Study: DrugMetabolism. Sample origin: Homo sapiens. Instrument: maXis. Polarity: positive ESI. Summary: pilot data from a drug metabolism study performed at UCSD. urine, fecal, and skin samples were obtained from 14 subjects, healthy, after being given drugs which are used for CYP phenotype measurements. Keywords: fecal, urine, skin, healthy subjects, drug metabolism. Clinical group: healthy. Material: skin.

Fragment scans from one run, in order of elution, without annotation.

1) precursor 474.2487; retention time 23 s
132.098 100
163.072 31
86.091 16
133.099 6
337.104 4
261.106 4
343.058 3
435.195 3
132.136 3
134.048 3
347.059 3
164.069 2
197.104 2
224.138 2

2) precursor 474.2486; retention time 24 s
132.098 100
163.073 27
133.100 12
86.091 10
213.067 3
338.110 3
241.184 3
269.080 3
164.076 2
134.040 2
285.035 2
181.092 2
231.103 2
271.179 2

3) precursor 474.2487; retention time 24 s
132.098 100
163.073 57
86.091 17
261.113 6
133.102 5
262.106 5
337.107 4
343.143 4
337.147 3
435.666 3
289.022 3
432.997 3
110.071 2
161.179 2

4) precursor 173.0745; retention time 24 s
173.076 100
116.066 17
126.022 7
98.057 7
156.966 6
130.995 5
161.065 5
154.966 5
113.067 4
150.011 4
156.036 4
96.038 4

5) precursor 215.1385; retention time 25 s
215.138 100
116.066 16
201.988 13
169.037 10
112.074 9
88.034 8
199.109 8
170.911 8
194.031 8
168.091 7
155.081 7
115.035 6
156.067 6
196.055 6

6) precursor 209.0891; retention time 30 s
209.090 100
149.057 32
105.029 32
121.037 11
165.107 7
113.030 6
183.035 6
169.045 6
196.084 6
151.024 5
127.067 5
201.180 5
166.982 5
177.052 4

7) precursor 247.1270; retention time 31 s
247.123 100
118.082 96
230.103 30
184.097 19
130.046 15
185.092 13
112.073 10
231.105 9
95.058 8
119.087 8
188.093 7
175.111 7
156.097 7
190.083 6

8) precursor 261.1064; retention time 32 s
261.108 100
196.030 11
166.093 10
216.041 9
246.139 9
217.080 8
149.096 8
155.041 7
176.006 7
168.066 6
237.014 6
218.993 6
232.976 6
149.064 5

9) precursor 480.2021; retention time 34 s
166.084 100
120.077 33
167.083 12
337.107 4
149.057 3
121.078 2
409.175 2
365.081 2
389.966 1
88.034 1
150.059 1
271.102 1
151.053 1
213.095 1

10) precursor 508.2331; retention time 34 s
166.083 100
120.076 36
163.073 18
337.104 13
247.121 7
166.052 7
365.137 6
121.085 6
298.953 6
267.051 6
386.933 6
85.067 5
378.113 5
488.194 5

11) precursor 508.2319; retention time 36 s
166.083 100
337.105 19
120.078 17
163.066 7
168.085 7
78.032 6
167.079 5
332.087 5
234.080 4
309.991 4
365.075 4
247.124 4
365.128 4
437.093 4

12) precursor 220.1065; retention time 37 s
176.115 100
220.106 21
173.124 17
132.097 12
175.086 8
177.140 8
128.949 7
132.080 6
88.027 6
173.075 6
193.062 5
201.131 5
82.058 5
195.965 5

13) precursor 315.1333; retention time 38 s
149.057 100
150.060 14
166.085 11
105.028 9
167.091 5
298.129 3
279.160 2
217.122 2
277.118 2
156.026 2
148.825 2
205.165 1
224.101 1
230.071 1

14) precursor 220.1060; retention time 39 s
176.116 100
220.107 28
132.099 25
173.126 22
177.118 10
95.056 8
94.060 8
133.105 8
95.043 6
215.024 6
174.128 5
204.061 5
172.948 5
158.057 4

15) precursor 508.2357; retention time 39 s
166.085 100
120.075 26
337.104 16
163.076 12
167.088 11
365.136 6
505.173 5
370.091 4
167.068 3
222.897 3
429.162 3
121.078 3
198.977 3
201.037 3

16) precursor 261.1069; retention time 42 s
221.057 100
215.983 90
143.052 77
197.122 72
244.164 72
123.049 69
259.130 69
124.972 59
134.037 56
214.140 54
207.022 51
132.096 46
140.107 44
189.005 44

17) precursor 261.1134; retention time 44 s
261.110 100
197.118 13
110.058 10
172.037 9
173.044 8
157.129 7
122.023 7
243.133 7
79.049 6
231.080 6
167.020 6
208.976 5
234.997 5
84.040 5

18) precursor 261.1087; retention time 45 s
261.106 100
197.122 12
230.049 10
240.043 8
176.114 8
144.099 6
232.049 6
155.066 6
183.962 6
243.030 6
113.068 5
129.062 5
164.908 5
200.099 5

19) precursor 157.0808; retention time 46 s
157.082 100
121.028 9
144.980 8
139.107 7
99.040 7
139.042 7
110.064 5
128.953 5
129.055 4
155.030 4

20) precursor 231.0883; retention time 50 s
132.023 100
105.033 64
164.027 64
198.016 58
115.035 49
126.054 49
158.112 49
186.111 47
198.126 40
165.089 38
189.109 35
212.111 35
229.146 33

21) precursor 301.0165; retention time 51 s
221.059 100
223.056 32
157.082 17
186.087 13
185.082 11
301.013 10
224.065 9
222.061 9
105.028 8
299.132 8
249.145 8
195.056 7
170.072 6
241.188 5

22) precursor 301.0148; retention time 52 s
221.058 100
301.017 16
223.058 15
185.079 11
186.086 10
222.053 7
206.023 4
187.089 4
204.038 4
142.943 4
299.186 3
135.115 3
187.105 3
220.926 3

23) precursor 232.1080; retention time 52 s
188.124 100
232.107 100
169.125 74
199.052 54
213.124 54
137.021 50
179.000 50
205.979 48
132.024 46
128.945 44
175.093 44
173.099 42
134.005 36
214.095 36

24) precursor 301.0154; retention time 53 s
221.057 100
186.085 19
223.057 15
185.083 15
222.059 12
204.030 7
301.017 6
157.084 4
219.041 4
205.033 4
204.994 3
221.898 3
284.150 3
134.072 3

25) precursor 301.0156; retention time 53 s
221.057 100
222.060 22
186.086 19
223.055 15
185.078 7
204.031 6
221.107 4
299.124 3
293.135 3
231.874 3
299.233 3
161.052 3
158.969 3
168.052 2

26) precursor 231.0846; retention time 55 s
231.083 100
188.121 31
187.145 26
172.032 19
199.017 15
215.009 14
86.089 13
167.025 13
160.995 13
108.074 11
132.108 10
144.100 10
186.049 10
222.066 9

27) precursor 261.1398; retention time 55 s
86.090 100
126.089 93
171.007 89
188.080 67
171.113 65
244.131 65
243.133 63
189.037 61
231.039 61
238.992 61
244.206 61
111.040 59
147.077 59
215.058 57

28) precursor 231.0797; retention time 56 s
231.081 100
218.072 27
188.113 24
194.938 11
84.045 10
187.132 10
207.963 9
178.999 8
141.955 7
184.149 6
97.988 6
171.030 6
187.002 5
214.084 5

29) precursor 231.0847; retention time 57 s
231.083 100
207.048 20
171.094 12
117.086 11
189.125 10
157.049 9
144.937 8
173.073 8

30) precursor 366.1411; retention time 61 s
366.143 100
233.076 64
157.078 37
234.085 20
167.973 11
320.939 11
252.115 10
289.032 10
105.027 9
163.088 9
244.098 9
261.099 9
167.065 8
282.887 8

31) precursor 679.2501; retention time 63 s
365.137 100
366.137 42
337.107 31
338.111 14
526.948 8
386.774 7
367.146 7
325.039 6
534.182 6
365.184 5
404.821 5
548.965 5
622.026 5
412.933 5

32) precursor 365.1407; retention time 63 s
233.078 100
313.046 31
278.112 27
321.001 22
271.028 20
197.114 19
361.887 19
204.086 17
230.922 16
236.020 15
268.964 15
207.113 14
289.027 14
363.143 12

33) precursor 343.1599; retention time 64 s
163.074 100
164.080 21
186.097 17
165.078 12
305.227 12
293.051 11
311.163 11
142.051 10
171.022 10
105.028 9
166.060 9
324.872 9
158.087 9
138.062 8

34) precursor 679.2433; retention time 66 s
365.136 100
337.103 59
366.139 37
338.107 11
512.904 8
520.500 6
542.396 5
337.173 5
470.821 5
474.890 5
241.105 4
337.046 4
388.139 4
609.881 4

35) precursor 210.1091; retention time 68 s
149.056 100
105.030 56
150.058 13
210.105 11
189.122 11
151.126 9
182.064 8
192.130 8
175.096 7
183.090 7
148.858 5

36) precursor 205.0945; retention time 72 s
188.072 100
146.059 28
195.068 11
188.104 9
147.062 8
160.070 8
170.057 7
182.097 7
167.982 7
186.120 7
145.084 5
130.058 5
205.095 5
134.989 4

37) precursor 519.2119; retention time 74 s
205.095 100
188.067 69
337.106 14
189.068 8
358.826 6
321.101 5
149.068 5
480.100 5
360.006 4
339.112 4
424.989 4
206.102 4
307.153 4
338.089 4

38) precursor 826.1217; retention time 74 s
622.028 100
205.094 25
623.029 14
188.068 7
206.099 3
540.009 3
624.032 3
214.019 3
210.074 2
621.938 2
455.987 2
309.131 2
189.067 2
209.083 2

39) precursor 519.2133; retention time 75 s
188.069 100
205.096 81
146.058 19
206.101 17
337.099 10
457.540 6
369.925 5
386.077 5
429.972 5
189.076 5
511.008 5
179.065 4
319.061 4
337.141 4

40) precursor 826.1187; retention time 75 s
622.027 100
205.095 31
188.072 19
623.026 18
540.007 7
624.056 5
621.944 3
206.091 2
501.081 2
583.007 2
339.120 2
526.122 2
623.098 2
188.032 2

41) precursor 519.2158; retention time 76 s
205.098 100
188.070 90
206.100 16
189.072 15
337.103 5
146.059 5
205.050 5
144.087 4
440.145 4
504.489 3
400.992 3
338.110 3
440.034 3
146.094 3

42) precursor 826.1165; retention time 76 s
622.028 100
205.096 36
188.068 27
623.035 18
206.097 12
146.057 5
490.789 4
455.849 3
624.036 3
528.451 3
254.989 2
595.860 2
609.275 2
616.799 2

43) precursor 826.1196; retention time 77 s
622.030 100
205.095 25
623.033 15
188.069 13
206.097 5
540.002 3
624.043 3
477.986 2
189.074 2
622.969 2
573.941 2
352.955 1
631.140 1
266.940 1

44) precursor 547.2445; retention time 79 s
337.104 100
205.093 30
338.109 13
188.067 10
233.080 8
146.057 4
339.109 4
338.079 3
337.047 3
206.103 2
336.193 2
352.015 2
234.078 2
449.508 2

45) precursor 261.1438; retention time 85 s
132.099 100
244.112 28
198.116 19
86.092 18
143.104 15
130.047 13
180.094 11
242.141 11
171.084 10
242.021 8
167.020 7
178.009 7
199.123 7
214.863 7

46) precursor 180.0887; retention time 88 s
171.083 100
180.089 82
143.101 14
154.081 12
105.029 10
155.043 10
136.963 10
155.025 9
124.045 8
161.062 8
162.079 8
107.061 7
163.936 7
88.961 7

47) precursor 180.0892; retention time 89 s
171.083 100
180.088 76
125.095 11
157.048 9
161.123 8
136.077 8
172.087 8
159.084 7
173.055 6
97.025 6
133.099 6
143.099 5

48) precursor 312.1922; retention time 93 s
149.056 100
312.191 44
183.100 10
149.035 8
151.067 7
167.095 6
110.070 5
184.105 5
176.103 5
182.086 5
154.050 4
310.090 4
105.027 4
81.062 3

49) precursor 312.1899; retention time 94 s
149.056 100
312.192 23
183.096 11
267.182 7
266.190 6
225.098 5
294.112 4
237.046 4
164.033 4
267.050 4
143.103 3
163.107 3
247.904 3
220.050 3

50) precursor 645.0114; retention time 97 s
315.116 100
149.059 83
337.121 83
485.182 73
488.490 60
552.896 52
467.071 50
361.023 48
546.124 48
629.219 48
284.900 46
419.098 46
481.916 46
488.900 46

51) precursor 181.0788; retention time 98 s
141.951 100
165.085 93
159.977 74
137.019 72
169.980 67
105.031 63
164.015 60
98.944 56
163.070 51
113.961 49
124.047 49
142.052 42
130.940 40

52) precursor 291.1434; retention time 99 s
291.140 100
161.060 17
273.100 9
179.067 8
198.031 8
144.117 8
187.847 7
209.025 7
230.123 6
263.054 6
233.080 6
248.146 6
186.935 5

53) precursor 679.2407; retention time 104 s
365.135 100
337.103 53
366.140 22
338.113 9
367.141 6
339.112 6
223.093 4
433.198 3
284.891 3
448.918 3
243.088 3
340.396 3
365.365 3
464.384 3

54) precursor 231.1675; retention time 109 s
144.077 100
165.061 100
170.116 100
188.129 92
105.027 88
187.037 88
86.092 85
116.060 65

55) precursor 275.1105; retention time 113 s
275.110 100
217.104 12
230.004 11
135.022 9
259.105 8
166.051 8
199.080 7
182.954 6
255.119 5
273.153 5

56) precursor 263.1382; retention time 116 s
261.129 100
113.069 9
182.110 8
244.085 7
209.112 7
179.026 6
195.964 6
256.061 6
190.021 5
203.877 5
247.148 5
181.056 5
200.106 5
217.081 5

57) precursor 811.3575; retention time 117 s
811.356 100
665.291 7
400.952 5
536.250 5
468.674 5
458.983 5
329.153 5
299.072 5
537.247 5
581.844 5
496.072 4
632.192 4
731.289 4
395.176 4

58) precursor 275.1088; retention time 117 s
275.111 100
105.031 7
139.032 5
206.104 4
156.085 4
216.140 4
230.161 4
265.122 4
217.051 4
253.898 4
228.166 3
235.088 3
118.082 3
172.944 3

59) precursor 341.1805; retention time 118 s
163.075 100
156.072 77
341.183 62
110.066 18
339.112 15
189.038 9
81.028 8
158.125 8
211.103 7
247.047 7
339.027 7
209.006 7
261.168 7
280.183 7

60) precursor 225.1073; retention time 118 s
225.110 100
207.099 23
165.055 9
124.116 8
139.071 8
195.086 8
208.095 7
141.079 6
121.024 6
182.983 6
81.024 5
195.053 5
127.104 5
130.997 5
